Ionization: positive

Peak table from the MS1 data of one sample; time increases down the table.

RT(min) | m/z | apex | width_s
15.69 | 509.480 | 9.7e1 | 10
15.69 | 493.453 | 8.8e1 | 3
15.69 | 451.398 | 6.9e1 | 7
15.69 | 459.350 | 6.6e1 | 5
15.69 | 384.349 | 6.2e1 | 8
15.69 | 664.676 | 5.5e1 | 6
15.69 | 659.509 | 5.5e1 | 4
15.69 | 633.612 | 5.2e1 | 4
15.69 | 655.578 | 4.1e1 | 6
15.69 | 714.598 | 3.7e1 | 5
15.70 | 243.883 | 1.2e2 | 9
15.70 | 410.354 | 1.1e2 | 18
15.70 | 604.575 | 1.1e2 | 10
15.70 | 616.576 | 9.5e1 | 6
15.70 | 503.428 | 8.4e1 | 6
15.70 | 648.642 | 7.8e1 | 13
15.70 | 513.419 | 7.1e1 | 6
15.70 | 609.609 | 5.6e1 | 4
15.71 | 531.435 | 1.1e2 | 8
15.71 | 565.540 | 9.6e1 | 7
15.71 | 396.334 | 8.6e1 | 6
15.71 | 591.567 | 8.2e1 | 11
15.71 | 516.448 | 7.0e1 | 8
15.71 | 637.626 | 6.0e1 | 6
15.71 | 644.488 | 4.5e1 | 3
15.71 | 375.265 | 3.6e1 | 8
15.71 | 472.480 | 3.4e1 | 5
15.72 | 565.550 | 1.0e2 | 5
15.72 | 584.496 | 9.9e1 | 16
15.72 | 511.494 | 9.5e1 | 5
15.72 | 577.550 | 8.9e1 | 4
15.72 | 380.329 | 7.5e1 | 12
15.72 | 475.398 | 6.7e1 | 11
15.72 | 660.646 | 5.9e1 | 4
15.72 | 619.442 | 5.7e1 | 6
15.72 | 707.490 | 4.9e1 | 4
15.72 | 419.331 | 4.9e1 | 7
15.72 | 500.404 | 4.5e1 | 3
15.72 | 282.277 | 3.7e1 | 3
15.72 | 581.485 | 3.7e1 | 9
15.72 | 661.629 | 3.6e1 | 4
15.73 | 624.641 | 6.3e1 | 8
15.73 | 542.560 | 4.0e1 | 8
15.74 | 526.531 | 1.1e2 | 3
15.74 | 495.461 | 8.5e1 | 5
15.74 | 429.319 | 5.1e1 | 8
15.74 | 462.401 | 4.4e1 | 5
15.74 | 715.191 | 3.6e1 | 7
15.75 | 535.499 | 1.2e2 | 24
15.75 | 608.610 | 1.0e2 | 5
15.75 | 632.603 | 9.7e1 | 7
15.75 | 604.583 | 9.7e1 | 5
15.75 | 422.370 | 9.1e1 | 16
15.75 | 335.274 | 9.0e1 | 4
15.75 | 559.488 | 7.8e1 | 5
15.75 | 436.384 | 6.7e1 | 8
15.75 | 461.381 | 6.1e1 | 9
15.75 | 453.791 | 5.3e1 | 15
15.75 | 445.327 | 1.1e2 | 29
15.75 | 422.362 | 6.3e1 | 7
15.75 | 672.530 | 5.3e1 | 3
15.75 | 429.328 | 5.2e1 | 8
15.75 | 610.194 | 3.3e1 | 6
15.76 | 551.529 | 1.2e2 | 24
15.76 | 545.472 | 7.6e1 | 6
15.76 | 467.421 | 7.1e1 | 3
15.76 | 746.574 | 6.8e1 | 4
15.76 | 450.393 | 6.6e1 | 5
15.76 | 377.299 | 5.1e1 | 6
15.76 | 371.286 | 4.8e1 | 6
15.76 | 486.394 | 4.3e1 | 4
15.76 | 444.343 | 4.2e1 | 11
15.76 | 668.600 | 4.0e1 | 4
15.76 | 402.291 | 3.7e1 | 7
15.77 | 608.598 | 1.2e2 | 11
15.77 | 523.497 | 1.1e2 | 26
15.77 | 465.410 | 1.0e2 | 3
15.77 | 612.528 | 9.2e1 | 3
15.77 | 443.334 | 7.0e1 | 7
15.77 | 644.598 | 6.8e1 | 7
15.77 | 627.537 | 5.9e1 | 4
15.77 | 707.506 | 5.4e1 | 5
15.77 | 555.569 | 5.2e1 | 6
15.77 | 245.885 | 5.1e1 | 5
15.77 | 513.526 | 5.0e1 | 5
15.77 | 514.428 | 5.0e1 | 9
15.77 | 690.686 | 4.1e1 | 6
15.77 | 381.332 | 3.4e1 | 9
15.78 | 481.444 | 8.9e1 | 17
15.78 | 519.462 | 8.8e1 | 14
15.78 | 589.539 | 8.7e1 | 10
15.78 | 483.466 | 6.5e1 | 3
15.78 | 540.436 | 6.4e1 | 3
15.78 | 541.548 | 6.2e1 | 15
15.78 | 611.520 | 5.7e1 | 7
15.78 | 663.459 | 5.3e1 | 4
15.78 | 142.993 | 4.1e1 | 20
15.78 | 744.576 | 3.9e1 | 4
15.78 | 696.626 | 3.9e1 | 4
15.78 | 115.966 | 3.9e1 | 4
15.78 | 458.473 | 3.8e1 | 5
15.79 | 401.287 | 1.2e2 | 16
15.79 | 498.503 | 1.1e2 | 37
15.79 | 396.340 | 9.6e1 | 6
15.79 | 568.571 | 9.0e1 | 19
15.79 | 664.666 | 6.6e1 | 7
15.79 | 638.656 | 6.2e1 | 5
15.79 | 554.453 | 6.0e1 | 5
15.79 | 415.299 | 5.9e1 | 4
15.79 | 660.500 | 5.1e1 | 4
15.79 | 704.710 | 4.0e1 | 5
15.80 | 507.468 | 9.7e1 | 15
15.80 | 561.510 | 9.1e1 | 13
15.80 | 589.554 | 8.2e1 | 5
15.80 | 599.504 | 8.1e1 | 8
15.80 | 449.384 | 6.8e1 | 5
15.80 | 575.409 | 4.9e1 | 7
15.80 | 602.554 | 1.3e2 | 8
15.80 | 466.418 | 1.3e2 | 7
15.80 | 526.529 | 1.2e2 | 5
15.80 | 571.480 | 1.1e2 | 15
15.80 | 624.626 | 9.0e1 | 4
15.80 | 489.407 | 8.3e1 | 8
15.80 | 421.350 | 8.0e1 | 17
15.80 | 531.465 | 7.0e1 | 5
15.80 | 349.284 | 5.0e1 | 10
15.80 | 471.357 | 4.4e1 | 5
15.80 | 407.329 | 4.3e1 | 7
15.81 | 542.448 | 1.1e2 | 6
15.81 | 630.599 | 8.1e1 | 3
15.81 | 540.443 | 7.8e1 | 4
15.81 | 605.586 | 7.7e1 | 4
15.81 | 648.648 | 7.7e1 | 6
15.81 | 475.399 | 6.7e1 | 3
15.81 | 674.656 | 6.1e1 | 18
15.81 | 703.546 | 5.3e1 | 7
15.81 | 354.292 | 4.3e1 | 14
15.81 | 699.615 | 4.3e1 | 5
15.81 | 567.462 | 3.8e1 | 4
15.82 | 549.509 | 1.1e2 | 9
15.82 | 648.634 | 8.8e1 | 16
15.82 | 633.602 | 6.3e1 | 5
15.82 | 555.452 | 5.8e1 | 10
15.82 | 419.332 | 4.6e1 | 5
15.82 | 525.419 | 4.6e1 | 6
15.82 | 686.189 | 3.8e1 | 15
15.82 | 467.344 | 3.7e1 | 4
15.83 | 601.516 | 9.4e1 | 5
15.83 | 584.491 | 9.1e1 | 4
15.83 | 543.457 | 9.0e1 | 5
15.83 | 476.413 | 7.3e1 | 31
15.83 | 583.489 | 6.7e1 | 3
15.83 | 672.517 | 5.4e1 | 5
15.83 | 469.355 | 5.2e1 | 4
15.83 | 322.297 | 3.5e1 | 5
15.84 | 533.481 | 1.0e2 | 15
15.84 | 435.364 | 8.4e1 | 7
15.84 | 598.521 | 8.1e1 | 7
15.84 | 464.416 | 7.3e1 | 6
15.84 | 377.305 | 6.8e1 | 6
15.84 | 486.378 | 4.9e1 | 5
15.84 | 688.670 | 4.9e1 | 10
15.84 | 644.487 | 4.7e1 | 5
15.84 | 554.440 | 4.5e1 | 3
15.84 | 395.341 | 3.6e1 | 12
15.84 | 102.089 | 3.4e1 | 5
15.85 | 542.440 | 1.2e2 | 23
15.85 | 746.572 | 7.8e1 | 11
15.85 | 391.290 | 7.4e1 | 15
15.85 | 503.429 | 7.3e1 | 4
15.85 | 644.614 | 6.4e1 | 8
15.85 | 790.590 | 5.7e1 | 19
15.85 | 666.686 | 5.5e1 | 4
15.85 | 672.640 | 5.2e1 | 4
15.85 | 625.646 | 4.1e1 | 10
15.86 | 630.588 | 1.0e2 | 6
15.86 | 539.522 | 1.0e2 | 4
15.86 | 397.217 | 8.8e1 | 6
15.86 | 623.627 | 5.7e1 | 16
15.86 | 365.286 | 5.1e1 | 16
15.86 | 511.390 | 4.4e1 | 5
15.86 | 549.515 | 9.9e1 | 4
15.86 | 465.404 | 9.7e1 | 8
15.86 | 544.485 | 8.3e1 | 7
15.86 | 612.541 | 8.1e1 | 3
15.86 | 585.494 | 7.9e1 | 4
15.86 | 273.170 | 6.4e1 | 8
15.86 | 397.337 | 6.4e1 | 3
15.86 | 396.228 | 6.2e1 | 7
15.86 | 399.301 | 5.5e1 | 6
15.86 | 661.643 | 5.0e1 | 4
15.86 | 647.634 | 4.7e1 | 10
15.86 | 702.689 | 3.5e1 | 4
15.87 | 494.461 | 1.3e2 | 6
15.87 | 556.452 | 1.1e2 | 10
15.87 | 557.461 | 9.0e1 | 4
15.87 | 380.327 | 8.2e1 | 11
15.87 | 513.413 | 7.6e1 | 10
15.87 | 459.353 | 7.5e1 | 6
15.87 | 499.400 | 7.5e1 | 26
15.87 | 714.585 | 5.9e1 | 6
15.87 | 569.580 | 5.9e1 | 6
15.87 | 313.236 | 5.5e1 | 11
15.87 | 349.290 | 4.8e1 | 5
15.87 | 688.537 | 4.3e1 | 8
15.88 | 523.488 | 1.2e2 | 6
15.88 | 466.422 | 1.1e2 | 17
15.88 | 335.279 | 1.0e2 | 57
15.88 | 558.494 | 9.9e1 | 14
15.88 | 593.573 | 9.2e1 | 3
15.88 | 443.337 | 8.2e1 | 6
15.88 | 624.638 | 7.9e1 | 17
15.88 | 433.352 | 6.8e1 | 15
15.88 | 616.463 | 6.2e1 | 4
15.88 | 448.383 | 4.9e1 | 4
15.88 | 577.404 | 4.3e1 | 3
15.88 | 249.185 | 3.9e1 | 3
15.88 | 583.597 | 3.9e1 | 6
15.88 | 499.501 | 3.7e1 | 7
15.88 | 711.619 | 3.7e1 | 4
15.88 | 610.185 | 3.6e1 | 17
15.89 | 600.532 | 1.1e2 | 6
15.89 | 702.533 | 9.2e1 | 4
15.89 | 477.413 | 8.9e1 | 32
15.89 | 545.483 | 7.3e1 | 6
15.89 | 449.375 | 7.2e1 | 3
15.89 | 371.282 | 4.8e1 | 3
15.89 | 412.377 | 3.8e1 | 4
15.90 | 537.512 | 1.2e2 | 53
15.90 | 531.441 | 1.1e2 | 3
15.90 | 511.496 | 1.1e2 | 17
15.90 | 642.572 | 7.6e1 | 5
15.90 | 621.604 | 7.5e1 | 6
15.90 | 568.481 | 7.3e1 | 4
15.90 | 515.426 | 7.3e1 | 5
15.90 | 467.427 | 7.1e1 | 9
15.90 | 425.372 | 6.8e1 | 5
15.90 | 676.664 | 6.6e1 | 9
15.90 | 596.512 | 5.0e1 | 5
15.90 | 486.396 | 4.6e1 | 4
15.91 | 521.478 | 1.1e2 | 31
15.91 | 495.462 | 9.4e1 | 10
15.91 | 648.632 | 9.0e1 | 4
15.91 | 490.430 | 8.7e1 | 31
15.91 | 415.302 | 6.6e1 | 4
15.91 | 641.540 | 5.7e1 | 4
15.91 | 542.571 | 5.2e1 | 5
15.91 | 639.567 | 4.6e1 | 4
15.91 | 561.508 | 9.9e1 | 5
15.91 | 539.533 | 9.7e1 | 40
15.91 | 463.391 | 8.9e1 | 5
15.91 | 436.381 | 8.0e1 | 12
15.91 | 650.644 | 7.7e1 | 17
15.91 | 603.559 | 7.4e1 | 4
15.91 | 474.392 | 4.7e1 | 4
15.91 | 354.287 | 4.2e1 | 5
15.91 | 355.297 | 3.8e1 | 5
15.91 | 661.653 | 3.4e1 | 4
15.92 | 577.543 | 1.1e2 | 18
15.92 | 567.560 | 9.3e1 | 10
15.92 | 468.386 | 8.7e1 | 5
15.92 | 379.306 | 8.6e1 | 33
15.92 | 363.270 | 8.3e1 | 12
15.92 | 501.409 | 8.1e1 | 11
15.92 | 473.370 | 7.2e1 | 18
15.92 | 462.395 | 5.9e1 | 4
15.92 | 740.624 | 5.4e1 | 3
15.92 | 555.574 | 5.3e1 | 3
15.92 | 644.488 | 5.1e1 | 7
15.92 | 705.533 | 3.7e1 | 5
15.93 | 532.482 | 1.3e2 | 25
15.93 | 620.614 | 1.1e2 | 4
15.93 | 438.389 | 1.0e2 | 4
15.93 | 423.351 | 1.0e2 | 12
15.93 | 357.262 | 9.8e1 | 24
15.93 | 443.338 | 8.9e1 | 15
15.93 | 596.607 | 8.3e1 | 8
15.93 | 700.567 | 7.3e1 | 11
15.93 | 448.374 | 6.4e1 | 7
15.93 | 540.435 | 6.3e1 | 6
15.93 | 514.426 | 5.8e1 | 4
15.93 | 654.590 | 5.6e1 | 4
15.93 | 533.375 | 5.3e1 | 3
15.93 | 747.573 | 4.7e1 | 3
15.94 | 598.507 | 1.0e2 | 3
15.94 | 646.621 | 1.0e2 | 21
15.94 | 530.461 | 9.1e1 | 11
15.94 | 451.385 | 7.7e1 | 6
15.94 | 516.447 | 7.3e1 | 9
15.94 | 569.574 | 5.7e1 | 4
15.94 | 434.360 | 5.1e1 | 9
15.94 | 706.718 | 3.8e1 | 7
15.95 | 182.964 | 8.6e1 | 13
15.95 | 461.383 | 7.5e1 | 5
15.95 | 497.475 | 7.4e1 | 3
15.95 | 449.382 | 7.4e1 | 5
15.95 | 464.418 | 7.1e1 | 10
15.95 | 698.611 | 7.0e1 | 9
15.95 | 714.603 | 6.4e1 | 4
15.95 | 652.658 | 6.4e1 | 8
15.95 | 678.684 | 6.4e1 | 7
15.95 | 556.581 | 4.3e1 | 8
15.96 | 591.555 | 1.2e2 | 8
15.96 | 547.497 | 1.0e2 | 27
15.96 | 491.430 | 8.3e1 | 23
15.96 | 473.364 | 7.6e1 | 5
15.96 | 502.417 | 6.4e1 | 8
15.96 | 456.441 | 5.4e1 | 5
15.96 | 674.496 | 4.9e1 | 4
15.96 | 395.348 | 3.8e1 | 4
15.96 | 382.339 | 3.7e1 | 7
15.97 | 602.561 | 1.2e2 | 31
15.97 | 452.407 | 9.7e1 | 4
15.97 | 450.393 | 8.3e1 | 14
15.97 | 660.640 | 6.5e1 | 4
15.97 | 638.646 | 6.5e1 | 4
15.97 | 744.591 | 5.7e1 | 18
15.97 | 397.346 | 5.4e1 | 6
15.97 | 630.478 | 5.0e1 | 11
15.97 | 649.495 | 4.0e1 | 4
15.97 | 549.512 | 1.1e2 | 9
15.97 | 512.511 | 1.1e2 | 11
15.97 | 632.600 | 1.1e2 | 5
15.97 | 526.530 | 9.0e1 | 4
15.97 | 557.466 | 8.0e1 | 11
15.97 | 601.554 | 5.4e1 | 4
15.97 | 322.294 | 4.3e1 | 10
15.97 | 751.530 | 4.1e1 | 7
15.98 | 485.389 | 1.1e2 | 3
15.98 | 589.544 | 9.4e1 | 12
15.98 | 660.628 | 8.2e1 | 7
15.98 | 619.593 | 7.6e1 | 6
15.98 | 415.297 | 6.0e1 | 4
15.98 | 365.295 | 5.9e1 | 5
15.98 | 664.494 | 3.5e1 | 3
15.99 | 454.377 | 1.3e2 | 4
15.99 | 523.495 | 1.0e2 | 3
15.99 | 612.520 | 9.0e1 | 7
15.99 | 478.425 | 9.0e1 | 11
15.99 | 435.367 | 8.1e1 | 8
15.99 | 475.395 | 8.0e1 | 8
15.99 | 273.165 | 6.3e1 | 2
15.99 | 575.418 | 6.1e1 | 10
15.99 | 433.345 | 6.0e1 | 8
15.99 | 647.608 | 5.7e1 | 4
15.99 | 352.307 | 5.0e1 | 12
15.99 | 588.411 | 4.5e1 | 5
15.99 | 570.593 | 4.3e1 | 4
16.00 | 489.408 | 9.8e1 | 9
16.00 | 519.460 | 9.4e1 | 20
16.00 | 593.580 | 8.2e1 | 5
16.00 | 587.515 | 8.2e1 | 3
16.00 | 527.425 | 8.1e1 | 5
16.00 | 633.610 | 5.7e1 | 4
16.00 | 726.617 | 5.2e1 | 5
16.00 | 547.389 | 3.9e1 | 6
16.00 | 528.561 | 3.5e1 | 4
16.00 | 684.216 | 3.5e1 | 6
16.00 | 675.660 | 3.4e1 | 4
16.01 | 445.329 | 1.3e2 | 15
16.01 | 579.560 | 1.0e2 | 19
16.01 | 498.498 | 8.9e1 | 6
16.01 | 575.533 | 8.6e1 | 12
16.01 | 182.962 | 7.7e1 | 8
16.01 | 467.432 | 6.7e1 | 8
16.01 | 457.352 | 6.4e1 | 5
16.01 | 527.536 | 5.9e1 | 7
16.01 | 483.378 | 5.7e1 | 10
16.01 | 460.378 | 5.3e1 | 9
16.01 | 699.609 | 5.2e1 | 5
16.01 | 707.506 | 5.1e1 | 4
16.01 | 666.675 | 4.7e1 | 7
16.01 | 598.629 | 3.6e1 | 5
16.02 | 526.537 | 9.6e1 | 14
16.02 | 553.551 | 9.5e1 | 11
16.02 | 610.613 | 9.0e1 | 3
16.02 | 461.375 | 8.4e1 | 5
16.02 | 354.291 | 6.1e1 | 16
16.02 | 456.453 | 4.2e1 | 8
16.02 | 424.368 | 1.2e2 | 22
16.02 | 512.410 | 1.1e2 | 35
16.02 | 598.504 | 8.3e1 | 4
16.02 | 616.465 | 7.8e1 | 9
16.02 | 367.313 | 6.6e1 | 5
16.02 | 313.237 | 6.5e1 | 4
16.02 | 284.911 | 6.1e1 | 11
16.02 | 338.346 | 5.6e1 | 7
16.02 | 541.556 | 5.3e1 | 8
16.02 | 609.505 | 4.8e1 | 4
16.02 | 413.380 | 3.4e1 | 5
16.03 | 529.429 | 1.2e2 | 20
16.03 | 560.518 | 1.2e2 | 5
16.03 | 565.539 | 1.1e2 | 6
16.03 | 438.383 | 1.1e2 | 11
16.03 | 571.468 | 1.1e2 | 3
16.03 | 544.482 | 9.4e1 | 6
16.03 | 504.443 | 8.4e1 | 13
16.03 | 559.502 | 7.9e1 | 7
16.03 | 470.467 | 6.1e1 | 7
16.03 | 663.473 | 6.0e1 | 6
